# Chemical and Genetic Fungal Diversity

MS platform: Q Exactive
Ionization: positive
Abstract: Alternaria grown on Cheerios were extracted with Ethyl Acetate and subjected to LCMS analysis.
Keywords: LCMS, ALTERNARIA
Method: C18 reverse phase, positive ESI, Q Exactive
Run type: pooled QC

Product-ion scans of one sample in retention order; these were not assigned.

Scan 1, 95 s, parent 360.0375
# major
360.0373
# minor
257.0891

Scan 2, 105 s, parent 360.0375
# major
360.0374
# minor
257.0891; 258.0921

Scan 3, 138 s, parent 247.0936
# major
247.0944; 200.0703; 228.0651
# moderate
86.0963; 201.0737; 87.0996; 229.0683
# minor
135.0415

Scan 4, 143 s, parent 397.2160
# major
165.0880; 153.0880; 195.0985; 151.0724; 183.0985; 333.1638; 181.0829; 139.0724
# moderate
227.1249; 141.0876; 311.0028; 187.1435; 163.0740
# minor
193.0832

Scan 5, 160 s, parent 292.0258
# major
269.0103; 287.0207; 130.0649
# moderate
292.0263; 257.0804
# minor
168.9944; 270.0132; 134.0446; 142.9789; 131.0684; 70.9578; 250.9990; 275.0909; 160.9893

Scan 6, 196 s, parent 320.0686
# major
279.0421; 274.0369; 256.0262
# moderate
297.0526; 163.0724; 320.0687
# minor
280.0448; 259.0594; 238.0146; 158.9736; 195.0987; 275.0396; 151.0387; 257.0289

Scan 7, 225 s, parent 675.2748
# major
341.1350
# moderate
357.1300; 342.1384

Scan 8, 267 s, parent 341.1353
# major
341.1355
# minor
278.0499; 197.1287; 187.1479; 226.1070; 198.1123; 107.0854; 95.0490; 145.1009; 81.0698; 95.0854; 123.0440; 109.1012; 120.0443

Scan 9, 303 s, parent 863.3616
# major
392.0656; 448.1284
# moderate
622.2316; 604.2217; 666.2583; 449.1321; 336.0032; 469.1537; 576.2268; 393.0685
# minor
438.2238; 425.1267; 394.0441; 623.2354

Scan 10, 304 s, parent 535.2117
# major
337.1587; 535.2112
# moderate
177.0880; 207.0986
# minor
461.2116; 283.1506; 338.1614; 369.1852; 397.1813

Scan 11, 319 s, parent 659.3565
# major
207.0986; 177.0880; 283.1508
# moderate
163.0723
# minor
301.1613; 269.1352; 239.1247; 253.1403; 208.1020; 237.1089; 178.0922; 377.2132; 223.1298; 284.1537

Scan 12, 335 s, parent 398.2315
# major
192.1015; 210.1122; 370.2371; 398.2362; 177.0519; 170.0444; 173.1323; 243.1351; 161.1322; 138.0548; 227.1790; 380.2211; 188.0550; 105.0697
